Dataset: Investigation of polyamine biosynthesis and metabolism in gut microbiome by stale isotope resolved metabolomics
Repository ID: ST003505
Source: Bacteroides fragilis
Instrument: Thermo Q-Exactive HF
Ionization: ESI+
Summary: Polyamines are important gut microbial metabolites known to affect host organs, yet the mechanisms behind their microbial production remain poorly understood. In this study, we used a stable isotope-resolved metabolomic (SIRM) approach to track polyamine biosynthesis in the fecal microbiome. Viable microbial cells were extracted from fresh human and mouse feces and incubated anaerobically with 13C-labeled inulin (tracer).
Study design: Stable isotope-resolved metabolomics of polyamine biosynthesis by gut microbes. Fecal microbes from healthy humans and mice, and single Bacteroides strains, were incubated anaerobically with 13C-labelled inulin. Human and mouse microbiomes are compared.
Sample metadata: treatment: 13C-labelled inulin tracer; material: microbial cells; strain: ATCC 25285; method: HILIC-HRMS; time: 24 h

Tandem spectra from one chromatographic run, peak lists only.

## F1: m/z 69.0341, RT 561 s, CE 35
[50.852,5]
[53.003,27]
[56.241,4]
[59.755,4]
[60.070,4]
[60.561,5]
[60.562,5]
[63.079,5]
[65.421,5]
[65.503,5]
[69.034,100]

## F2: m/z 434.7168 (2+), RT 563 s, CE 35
[70.066,100]
[86.061,18]
[129.102,13]
[155.081,11]
[169.097,19]
[171.076,22]
[197.104,18]
[244.129,17]
[361.683,22]
[362.185,11]
[427.241,17]
[455.236,22]
[597.309,15]
[625.304,28]

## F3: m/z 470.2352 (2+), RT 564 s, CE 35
[70.066,100]
[86.061,20]
[90.055,22]
[147.076,46]
[171.076,29]
[197.103,34]
[214.130,17]
[361.682,32]
[397.201,16]
[427.241,29]
[455.236,31]
[597.310,26]
[625.305,51]
[626.307,17]

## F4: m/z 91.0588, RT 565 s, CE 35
[63.044,19]
[72.081,100]
[73.048,26]
[73.991,18]
[91.058,58]

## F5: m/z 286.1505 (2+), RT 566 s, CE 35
[70.066,27]
[84.045,5]
[112.087,7]
[115.087,5]
[116.071,17]
[127.087,8]
[154.061,10]
[158.092,6]
[175.119,7]
[227.103,13]
[252.098,8]
[269.124,9]
[286.151,100]
[416.225,9]

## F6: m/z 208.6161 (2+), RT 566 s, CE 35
[60.045,100]
[70.066,36]
[87.045,14]
[116.071,11]
[117.066,38]
[123.056,19]
[127.087,14]
[136.589,20]
[145.061,21]
[158.092,13]
[175.119,87]
[255.145,12]
[272.171,59]
[329.193,42]

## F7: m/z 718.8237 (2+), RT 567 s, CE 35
[141.102,29]
[169.097,50]
[171.076,70]
[244.129,100]
[268.129,28]
[414.198,64]
[511.251,91]
[617.278,29]
[628.268,52]
[654.793,91]
[655.295,62]
[681.318,52]
[756.327,47]
[798.338,35]

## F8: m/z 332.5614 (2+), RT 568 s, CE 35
[70.066,6]
[97.029,14]
[123.055,100]
[124.059,5]
[129.102,5]
[136.062,93]
[202.107,4]
[232.083,5]
[348.070,8]
[428.036,7]

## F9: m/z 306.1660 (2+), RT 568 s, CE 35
[70.066,100]
[84.045,11]
[84.081,9]
[101.071,19]
[115.087,9]
[127.087,76]
[155.082,31]
[175.119,17]
[255.145,11]
[277.656,15]
[329.193,42]
[440.225,16]
[457.252,44]
[458.254,9]

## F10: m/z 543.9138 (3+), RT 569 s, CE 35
[136.062,46]
[145.061,73]
[171.077,88]
[173.056,59]
[300.119,41]
[329.193,54]
[460.233,72]
[628.314,49]
[671.831,70]
[672.331,56]
[729.343,100]
[729.845,80]
[743.388,62]
[758.354,38]

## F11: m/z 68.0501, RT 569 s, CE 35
[53.003,7]
[54.992,1]
[58.017,1]
[60.515,1]
[60.603,1]
[62.818,2]
[65.291,1]
[65.329,1]
[65.420,2]
[68.050,100]

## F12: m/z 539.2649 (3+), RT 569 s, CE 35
[127.087,42]
[129.102,56]
[143.081,82]
[171.076,81]
[244.165,97]
[301.187,100]
[304.871,66]
[372.225,48]
[501.250,59]
[501.584,50]
[528.314,59]
[643.341,92]
[694.849,49]
[704.344,56]

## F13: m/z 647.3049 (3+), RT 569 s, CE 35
[171.077,13]
[197.104,11]
[230.077,21]
[347.177,19]
[426.209,20]
[441.291,20]
[598.257,14]
[647.304,100]
[671.832,17]
[672.330,12]
[743.384,11]
[757.855,13]
[758.354,11]
[1042.493,11]

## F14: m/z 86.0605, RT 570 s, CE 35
[68.050,5]
[69.034,100]
[86.061,36]

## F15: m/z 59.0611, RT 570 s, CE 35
[58.066,1]
[59.061,100]

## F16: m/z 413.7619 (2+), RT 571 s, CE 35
[70.066,100]
[84.081,20]
[86.097,87]
[104.071,19]
[120.081,74]
[127.087,22]
[129.102,49]
[156.077,27]
[226.155,49]
[233.165,54]
[244.165,44]
[283.687,19]
[323.208,15]
[566.366,35]

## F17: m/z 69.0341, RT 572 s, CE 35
[53.003,23]
[53.998,3]
[56.361,2]
[58.551,2]
[58.561,2]
[58.754,1]
[60.713,2]
[60.797,2]
[65.599,2]
[65.620,2]
[65.647,2]
[65.654,2]
[65.697,2]
[69.034,100]

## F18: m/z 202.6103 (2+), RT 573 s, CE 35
[60.045,23]
[63.023,16]
[65.558,15]
[84.045,23]
[84.081,55]
[129.102,100]
[130.087,16]
[156.066,82]
[184.097,17]
[184.108,23]
[199.107,16]
[209.092,25]
[226.119,21]
[304.878,48]

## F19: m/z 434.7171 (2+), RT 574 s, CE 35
[70.066,100]
[86.061,23]
[104.071,12]
[129.102,12]
[169.097,44]
[171.076,17]
[197.103,22]
[201.069,25]
[244.129,24]
[323.157,12]
[361.682,13]
[427.241,20]
[597.310,15]
[625.305,35]

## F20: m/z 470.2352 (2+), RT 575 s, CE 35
[70.066,100]
[86.061,21]
[90.056,19]
[147.076,47]
[169.097,17]
[171.077,23]
[197.103,30]
[214.130,17]
[361.682,29]
[427.242,31]
[455.236,33]
[597.310,20]
[625.305,57]
[626.308,18]

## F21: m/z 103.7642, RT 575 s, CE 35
[69.034,22]
[86.061,25]
[87.045,100]

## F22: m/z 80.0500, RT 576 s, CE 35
[53.003,100]
[54.325,36]
[63.253,46]
[65.633,35]
[65.759,39]
[68.380,38]
[68.394,45]
[71.188,46]
[71.200,41]
[71.211,32]
[72.122,32]
[73.568,31]
[77.429,29]
[80.050,97]

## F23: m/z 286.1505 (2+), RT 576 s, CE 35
[70.066,21]
[112.087,7]
[115.087,6]
[116.071,18]
[127.087,6]
[154.061,12]
[158.092,6]
[175.119,6]
[227.102,14]
[251.114,5]
[252.098,9]
[269.124,10]
[286.151,100]
[416.225,5]

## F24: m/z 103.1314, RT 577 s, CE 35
[69.034,24]
[86.061,23]
[87.045,100]

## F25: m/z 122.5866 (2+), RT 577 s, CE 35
[50.298,5]
[53.467,6]
[67.177,6]
[70.066,100]
[80.050,8]
[83.872,6]
[84.081,72]
[85.085,6]
[92.232,6]
[130.086,32]
[153.102,6]
[207.052,8]
[215.092,6]
[220.156,6]

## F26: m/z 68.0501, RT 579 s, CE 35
[53.003,8]
[58.342,1]
[58.454,2]
[59.872,1]
[60.680,2]
[63.027,1]
[63.055,1]
[65.434,2]
[65.441,2]
[65.533,1]
[65.630,2]
[66.364,1]
[68.050,100]

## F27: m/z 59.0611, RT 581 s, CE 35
[58.066,2]
[59.061,100]

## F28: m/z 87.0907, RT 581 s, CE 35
[69.034,100]
[70.038,18]

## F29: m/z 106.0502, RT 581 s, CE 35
[60.045,5]
[70.037,29]
[87.045,11]
[87.064,27]
[88.048,100]
[89.049,19]
[89.051,6]
[90.055,4]

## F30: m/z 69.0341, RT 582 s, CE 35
[52.370,1]
[52.735,1]
[53.003,22]
[53.998,3]
[57.832,1]
[64.323,1]
[67.073,2]
[69.034,100]

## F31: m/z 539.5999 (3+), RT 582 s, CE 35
[129.102,94]
[143.081,70]
[171.077,100]
[203.083,90]
[244.166,100]
[301.059,80]
[301.186,100]
[304.864,65]
[372.223,95]
[442.725,75]
[501.250,73]
[501.920,67]
[643.339,89]
[751.874,67]

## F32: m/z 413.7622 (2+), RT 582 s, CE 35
[70.066,84]
[84.081,18]
[86.097,100]
[104.071,32]
[120.081,79]
[129.102,46]
[226.155,62]
[233.165,72]
[234.097,22]
[244.165,43]
[283.687,34]
[323.208,22]
[566.366,44]
[567.368,19]

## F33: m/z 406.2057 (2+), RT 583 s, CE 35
[70.066,100]
[84.081,12]
[86.061,28]
[129.102,13]
[171.076,25]
[187.108,93]
[188.103,14]
[197.103,36]
[214.130,17]
[357.176,18]
[427.241,40]
[455.236,23]
[597.309,13]
[625.305,16]

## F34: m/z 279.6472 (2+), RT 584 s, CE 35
[57.071,6]
[70.066,18]
[84.081,8]
[102.055,5]
[104.071,4]
[127.087,11]
[129.102,7]
[130.086,6]
[149.023,100]
[150.027,5]
[251.137,5]
[262.128,23]
[304.876,6]
[404.214,8]

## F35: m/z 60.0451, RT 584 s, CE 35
[50.746,5]
[50.914,5]
[56.405,5]
[56.447,4]
[56.899,4]
[60.045,100]

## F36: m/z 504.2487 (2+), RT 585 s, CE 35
[70.066,100]
[84.081,19]
[86.097,16]
[110.071,19]
[129.102,29]
[171.076,23]
[197.103,36]
[214.130,24]
[260.124,28]
[357.177,20]
[374.690,16]
[623.327,20]
[651.321,32]
[652.323,20]

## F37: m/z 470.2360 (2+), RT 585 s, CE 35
[70.066,100]
[86.061,22]
[90.055,15]
[104.071,29]
[120.081,19]
[129.102,25]
[147.076,37]
[171.076,31]
[197.103,24]
[361.682,29]
[427.241,26]
[455.235,23]
[597.310,16]
[625.305,41]

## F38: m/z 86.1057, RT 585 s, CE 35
[68.050,5]
[69.034,100]

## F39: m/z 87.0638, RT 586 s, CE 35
[68.050,4]
[69.034,100]
[70.038,12]

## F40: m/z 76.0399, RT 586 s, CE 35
[51.711,31]
[53.521,35]
[60.590,33]
[60.639,30]
[62.995,45]
[65.413,30]
[65.416,33]
[68.149,32]
[70.964,41]
[73.907,36]
[76.040,100]

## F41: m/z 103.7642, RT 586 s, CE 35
[69.034,24]
[86.061,25]
[87.045,100]

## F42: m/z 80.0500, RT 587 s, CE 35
[51.651,40]
[52.869,35]
[53.003,100]
[58.293,35]
[65.366,42]
[65.452,40]
[68.037,40]
[80.050,98]

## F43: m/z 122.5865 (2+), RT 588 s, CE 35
[70.066,100]
[71.069,5]
[77.055,6]
[84.081,84]
[85.085,5]
[130.086,27]
[147.113,4]
[153.102,4]

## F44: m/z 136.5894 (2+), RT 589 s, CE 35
[60.056,13]
[70.066,100]
[71.069,4]
[116.071,16]
[130.098,8]
[158.092,9]
[175.119,36]

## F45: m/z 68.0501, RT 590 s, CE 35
[51.592,1]
[52.723,1]
[53.003,8]
[54.275,1]
[58.109,1]
[62.816,1]
[65.444,1]
[68.050,100]

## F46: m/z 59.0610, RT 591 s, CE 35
[58.066,3]
[59.061,100]

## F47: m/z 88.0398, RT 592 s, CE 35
[56.053,23]
[70.038,100]

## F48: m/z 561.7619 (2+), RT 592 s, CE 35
[86.061,43]
[127.087,34]
[129.102,32]
[171.077,50]
[211.108,29]
[260.124,82]
[268.129,30]
[329.156,52]
[357.176,83]
[432.203,47]
[499.226,30]
[694.364,39]
[766.346,100]
[767.350,34]

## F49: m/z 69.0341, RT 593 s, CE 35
[52.474,1]
[53.003,22]
[53.998,4]
[57.645,1]
[57.895,1]
[59.093,1]
[59.971,1]
[60.705,1]
[60.869,2]
[63.060,2]
[65.567,1]
[65.573,1]
[69.034,100]

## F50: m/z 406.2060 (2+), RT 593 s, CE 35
[70.066,100]
[84.081,20]
[86.061,20]
[104.071,13]
[127.087,14]
[129.102,26]
[133.061,17]
[171.076,15]
[187.108,55]
[197.103,23]
[304.875,15]
[322.176,15]
[357.176,12]
[427.241,22]

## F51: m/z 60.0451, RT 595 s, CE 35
[59.061,100]
[60.045,70]
[60.082,2]
[60.538,1]

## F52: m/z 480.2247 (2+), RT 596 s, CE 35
[70.066,68]
[84.081,30]
[86.061,36]
[101.071,70]
[129.066,41]
[129.102,100]
[145.061,37]
[155.081,25]
[171.077,25]
[173.055,38]
[186.123,32]
[189.087,38]
[299.171,58]
[588.298,55]

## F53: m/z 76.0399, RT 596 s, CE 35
[51.419,5]
[51.717,4]
[55.689,6]
[56.785,5]
[58.505,5]
[60.296,5]
[65.613,8]
[65.633,6]
[65.694,5]
[68.265,6]
[70.907,6]
[76.040,100]

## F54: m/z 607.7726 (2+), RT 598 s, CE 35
[84.045,6]
[86.061,31]
[127.087,5]
[141.102,6]
[155.082,7]
[171.076,10]
[189.087,100]
[190.090,5]
[226.119,6]
[714.315,10]
[882.407,5]
[998.462,9]
[1026.457,12]
[1027.465,6]

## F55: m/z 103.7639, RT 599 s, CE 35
[69.034,22]
[86.061,27]
[87.045,100]

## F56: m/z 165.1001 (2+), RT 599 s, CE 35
[60.056,8]
[70.066,78]
[116.071,13]
[127.087,7]
[130.098,4]
[136.589,49]
[137.092,6]
[140.082,4]
[158.092,9]
[175.119,100]
[176.123,8]
[272.172,16]

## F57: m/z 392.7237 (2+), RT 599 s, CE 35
[70.066,55]
[84.045,14]
[86.097,42]
[102.055,22]
[115.087,13]
[127.087,13]
[129.102,22]
[149.023,35]
[150.027,17]
[175.119,27]
[328.205,14]
[329.194,17]
[383.720,19]
[392.724,100]

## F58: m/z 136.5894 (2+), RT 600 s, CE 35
[60.056,12]
[70.066,100]
[116.071,18]
[130.097,7]
[158.092,8]
[175.119,34]

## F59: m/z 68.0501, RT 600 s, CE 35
[53.003,9]
[56.207,1]
[58.367,2]
[60.567,2]
[60.695,1]
[65.501,1]
[68.050,100]

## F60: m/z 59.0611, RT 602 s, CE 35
[58.066,1]
[59.061,100]

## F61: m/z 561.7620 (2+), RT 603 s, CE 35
[86.061,33]
[127.087,31]
[129.102,31]
[143.081,30]
[171.077,59]
[260.124,81]
[268.129,28]
[304.874,25]
[329.156,56]
[357.176,80]
[432.203,35]
[637.304,25]
[766.347,100]
[767.347,34]

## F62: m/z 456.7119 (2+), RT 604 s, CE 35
[70.066,100]
[75.056,40]
[86.061,19]
[110.072,23]
[127.087,44]
[129.066,21]
[129.102,42]
[155.081,26]
[169.060,34]
[171.076,28]
[211.071,21]
[229.118,32]
[244.165,17]
[727.338,23]

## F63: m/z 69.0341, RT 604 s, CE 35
[53.003,28]
[53.998,3]
[56.253,3]
[65.460,4]
[69.034,100]

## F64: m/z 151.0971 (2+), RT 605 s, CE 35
[70.066,100]
[84.081,41]
[122.587,40]
[123.088,5]
[127.087,8]
[129.102,12]
[130.086,46]
[147.113,31]
[244.166,8]

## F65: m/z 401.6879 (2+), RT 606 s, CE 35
[70.066,100]
[71.069,9]
[72.081,7]
[76.040,8]
[84.081,16]
[86.060,9]
[112.087,8]
[115.087,7]
[127.087,17]
[129.102,22]
[155.081,8]
[175.119,17]
[187.108,41]
[304.869,10]

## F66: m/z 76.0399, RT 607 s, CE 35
[56.249,6]
[62.875,6]
[62.925,8]
[63.009,10]
[65.404,8]
[65.418,6]
[65.497,7]
[65.499,6]
[68.118,8]
[70.953,8]
[70.955,7]
[71.044,8]
[73.911,6]
[76.040,100]

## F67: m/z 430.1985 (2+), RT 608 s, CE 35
[70.066,100]
[84.045,10]
[84.081,18]
[86.061,17]
[127.087,18]
[129.102,24]
[141.066,12]
[155.082,10]
[159.077,13]
[187.071,14]
[187.108,57]
[250.092,12]
[430.204,25]
[673.286,11]

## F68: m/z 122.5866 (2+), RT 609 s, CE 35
[57.555,4]
[70.066,100]
[84.081,86]
[105.070,38]
[130.086,26]
[147.112,5]
[153.102,7]
[204.852,6]
[204.861,5]

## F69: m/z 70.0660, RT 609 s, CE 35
[53.003,1]
[67.989,1]
[68.050,2]
[70.066,100]

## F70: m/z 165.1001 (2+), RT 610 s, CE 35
[60.056,9]
[70.066,74]
[116.071,11]
[127.087,7]
[136.590,52]
[137.092,8]
[140.082,4]
[158.092,9]
[175.119,100]
[176.123,7]
[272.172,19]

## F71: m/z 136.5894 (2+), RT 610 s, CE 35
[60.056,14]
[70.066,100]
[116.071,16]
[130.098,9]
[158.092,7]
[175.119,31]

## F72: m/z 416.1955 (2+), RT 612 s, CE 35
[70.066,32]
[84.081,22]
[86.061,18]
[101.071,18]
[102.055,36]
[129.066,31]
[129.102,100]
[171.076,18]
[173.056,25]
[186.124,29]
[187.071,15]
[244.165,47]
[258.108,15]
[318.129,41]

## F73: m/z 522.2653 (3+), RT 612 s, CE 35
[129.102,43]
[143.118,100]
[145.050,39]
[147.076,73]
[171.077,62]
[540.762,34]
[611.818,43]
[625.309,36]
[625.814,83]
[626.317,35]
[695.863,40]
[696.360,59]
[697.840,75]
[709.860,36]

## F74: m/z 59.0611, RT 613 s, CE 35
[58.066,1]
[59.061,100]

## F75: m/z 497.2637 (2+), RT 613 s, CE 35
[70.066,62]
[112.087,11]
[115.087,8]
[127.087,13]
[129.102,11]
[140.082,8]
[155.082,9]
[169.108,12]
[175.119,9]
[197.103,8]
[255.145,15]
[329.193,16]
[488.752,14]
[497.265,100]

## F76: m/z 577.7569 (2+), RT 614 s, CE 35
[86.061,43]
[127.087,31]
[129.102,19]
[155.082,20]
[171.076,34]
[217.082,33]
[229.118,100]
[244.093,18]
[399.188,20]
[448.197,20]
[513.728,63]
[514.230,20]
[628.268,23]
[798.337,32]

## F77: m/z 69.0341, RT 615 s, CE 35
[53.003,25]
[54.311,6]
[56.164,6]
[56.263,8]
[56.288,6]
[56.303,8]
[58.261,6]
[65.485,8]
[66.018,7]
[69.034,100]

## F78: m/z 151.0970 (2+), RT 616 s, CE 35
[70.066,100]
[71.069,6]
[84.081,45]
[89.060,5]
[122.587,45]
[123.088,5]
[127.087,9]
[129.102,14]
[130.086,48]
[147.113,30]
[244.166,8]

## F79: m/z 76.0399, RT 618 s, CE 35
[50.287,16]
[50.563,17]
[55.687,21]
[57.194,17]
[59.889,19]
[62.610,19]
[63.656,20]
[65.561,17]
[68.059,19]
[68.200,17]
[68.867,26]
[71.032,20]
[74.540,17]
[76.040,100]

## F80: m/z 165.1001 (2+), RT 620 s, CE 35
[60.056,6]
[70.066,66]
[116.071,9]
[120.081,11]
[127.087,6]
[136.590,44]
[137.092,5]
[158.092,8]
[175.119,100]
[176.123,6]
[255.145,4]
[272.172,17]

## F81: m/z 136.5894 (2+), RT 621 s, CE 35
[60.056,11]
[70.066,100]
[116.071,14]
[130.098,6]
[158.092,7]
[175.119,33]

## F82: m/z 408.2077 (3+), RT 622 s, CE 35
[112.087,7]
[127.087,11]
[129.102,12]
[155.081,9]
[175.119,42]
[187.108,17]
[232.140,7]
[246.156,24]
[288.166,14]
[300.167,14]
[372.187,25]
[390.198,11]
[408.209,100]
[628.267,13]

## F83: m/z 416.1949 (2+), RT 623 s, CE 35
[70.066,57]
[84.045,20]
[84.081,34]
[86.061,19]
[101.071,22]
[102.055,40]
[129.066,30]
[129.102,100]
[171.076,22]
[173.056,24]
[186.124,33]
[244.165,48]
[286.151,23]
[318.129,44]

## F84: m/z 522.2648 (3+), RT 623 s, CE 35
[127.039,80]
[129.102,38]
[143.118,65]
[145.050,100]
[147.077,56]
[163.060,49]
[171.076,44]
[625.813,54]
[626.315,39]
[695.860,45]
[696.864,32]
[697.840,53]
[698.842,29]
[709.859,30]

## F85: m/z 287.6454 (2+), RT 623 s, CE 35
[70.066,100]
[84.081,48]
[127.087,36]
[128.071,26]
[129.102,33]
[145.097,15]
[147.113,18]
[155.082,15]
[171.076,13]
[174.087,31]
[175.119,22]
[243.134,20]
[244.166,18]
[271.104,16]

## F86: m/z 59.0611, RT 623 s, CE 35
[59.061,100]

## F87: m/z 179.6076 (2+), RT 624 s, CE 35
[70.066,100]
[84.081,48]
[89.060,47]
[101.097,18]
[107.071,35]
[127.039,25]
[129.102,83]
[144.066,37]
[151.097,52]
[162.076,58]
[162.083,19]
[163.133,17]
[204.134,42]
[209.746,17]

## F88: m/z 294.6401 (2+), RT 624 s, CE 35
[70.066,42]
[84.081,33]
[86.061,100]
[101.071,49]
[112.087,18]
[129.066,18]
[129.102,25]
[130.086,16]
[158.093,19]
[175.119,60]
[204.713,20]
[230.611,85]
[304.877,22]
[347.167,42]

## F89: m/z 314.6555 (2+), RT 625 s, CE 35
[70.066,88]
[84.081,35]
[86.060,15]
[110.072,14]
[127.087,66]
[129.102,49]
[152.057,17]
[155.081,21]
[171.076,15]
[175.119,22]
[212.095,100]
[240.134,14]
[473.244,23]
[474.232,22]

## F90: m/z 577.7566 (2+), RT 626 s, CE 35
[86.061,30]
[133.061,21]
[171.076,34]
[189.087,30]
[201.123,19]
[217.082,100]
[227.066,40]
[229.118,90]
[244.093,57]
[262.103,25]
[316.150,38]
[513.728,39]
[514.228,18]
[798.337,25]

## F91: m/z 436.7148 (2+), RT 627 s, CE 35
[70.066,100]
[84.081,34]
[86.061,12]
[127.087,19]
[129.102,32]
[149.023,12]
[169.097,21]
[201.070,12]
[244.166,23]
[329.157,13]
[372.224,13]
[436.714,55]
[501.206,19]
[629.265,15]
